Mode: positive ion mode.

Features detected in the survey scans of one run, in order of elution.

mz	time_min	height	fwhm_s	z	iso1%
687.415	17.74	1.9e1	4	-	-
688.662	17.75	7.9e1	5	-	-
563.523	17.75	6.1e1	7	-	-
586.531	17.75	5.8e1	5	-	-
734.774	17.75	5.6e1	7	-	-
561.518	17.75	5.1e1	12	-	-
537.515	17.75	4.9e1	5	-	-
520.491	17.75	4.9e1	9	-	-
673.886	17.75	4.4e1	5	-	-
537.910	17.75	4.2e1	6	-	-
732.726	17.75	3.9e1	6	-	-
724.643	17.75	3.1e1	4	-	-
839.850	17.75	2.1e1	4	-	-
686.645	17.76	6.2e1	3	-	-
647.625	17.76	6.1e1	8	-	-
546.498	17.76	5.6e1	9	-	-
651.655	17.76	5.5e1	3	-	-
708.716	17.76	5.3e1	2	-	-
613.552	17.76	5.3e1	6	-	-
601.536	17.76	5.2e1	4	-	-
673.637	17.76	5.0e1	12	-	-
573.515	17.76	4.5e1	4	-	-
698.656	17.76	4.5e1	6	-	-
521.472	17.76	3.7e1	14	-	-
543.447	17.76	2.3e1	3	-	-
242.922	17.76	2.3e1	4	-	-
505.446	17.76	2.3e1	7	-	-
399.316	17.76	2.1e1	5	-	-
652.670	17.77	8.7e1	3	-	-
678.689	17.77	7.1e1	6	-	-
633.604	17.77	7.1e1	4	-	-
560.509	17.77	6.4e1	9	-	-
684.629	17.77	5.2e1	4	-	-
612.533	17.77	3.7e1	3	-	-
699.638	17.77	2.9e1	3	-	-
326.882	17.77	2.6e1	7	-	-
818.779	17.77	1.7e1	4	-	-
621.610	17.77	8.3e1	9	-	-
526.531	17.77	7.6e1	2	-	-
614.559	17.77	7.4e1	7	-	-
672.644	17.77	6.7e1	3	-	-
649.643	17.77	5.9e1	3	-	-
549.503	17.77	5.4e1	4	-	-
665.667	17.77	5.3e1	9	-	-
659.619	17.77	5.0e1	11	-	-
492.453	17.77	3.2e1	4	-	-
493.448	17.77	3.0e1	4	-	-
562.531	17.78	8.8e1	10	-	-
524.514	17.78	8.6e1	12	-	-
522.499	17.78	6.8e1	3	-	-
690.690	17.78	6.8e1	3	-	-
533.475	17.78	4.6e1	6	-	-
494.470	17.78	3.9e1	4	-	-
751.782	17.78	2.1e1	4	-	-
603.554	17.79	7.4e1	4	-	-
577.544	17.79	7.1e1	5	-	-
631.591	17.79	6.8e1	10	-	-
656.610	17.79	6.7e1	10	-	-
653.664	17.79	5.6e1	4	-	-
712.669	17.79	3.7e1	3	-	-
693.597	17.79	2.0e1	4	-	-
625.643	17.80	5.3e1	3	-	-
710.662	17.80	4.2e1	4	-	-
458.821	17.82	7.0e1	3	-	-
103.507	17.82	6.3e1	2	-	-
406.794	17.82	4.9e1	3	-	-
104.507	17.82	4.1e1	2	-	-
539.213	17.82	3.3e1	3	-	-
375.793	17.83	6.3e1	3	-	-
363.791	17.83	3.7e1	4	-	-
243.886	17.83	8.9e1	4	-	-
304.892	17.83	7.1e1	7	-	-
165.986	17.83	6.8e1	6	-	-
420.790	17.83	6.1e1	5	-	-
178.992	17.83	4.4e1	3	-	-
403.795	17.83	2.3e1	5	-	-
405.793	17.83	2.2e1	3	-	-
475.720	17.83	2.0e1	6	-	-
259.885	17.84	6.8e1	3	-	-
239.890	17.84	6.2e1	6	-	-
263.866	17.84	3.4e1	3	-	-
240.887	17.84	2.3e1	3	-	-
169.977	17.85	7.3e1	9	-	-
130.005	17.85	1.7e1	2	-	-
287.882	17.86	6.0e1	4	-	-
376.809	17.86	2.0e1	3	-	-
282.910	17.87	8.3e1	7	-	-
159.965	17.87	6.3e1	5	-	-
274.862	17.88	5.7e1	4	-	-
254.915	17.88	5.3e1	4	-	-
217.857	17.88	2.5e1	3	-	-
213.891	17.88	7.1e1	5	-	-
139.924	17.88	2.4e1	5	-	-
170.973	17.88	2.3e1	5	-	-
398.763	17.88	2.2e1	5	-	-
133.930	17.89	7.4e1	3	-	-
174.954	17.89	7.2e1	2	1	21
109.020	17.89	2.1e1	7	-	-
112.958	17.90	7.6e1	8	-	-
294.862	17.90	5.3e1	4	-	-
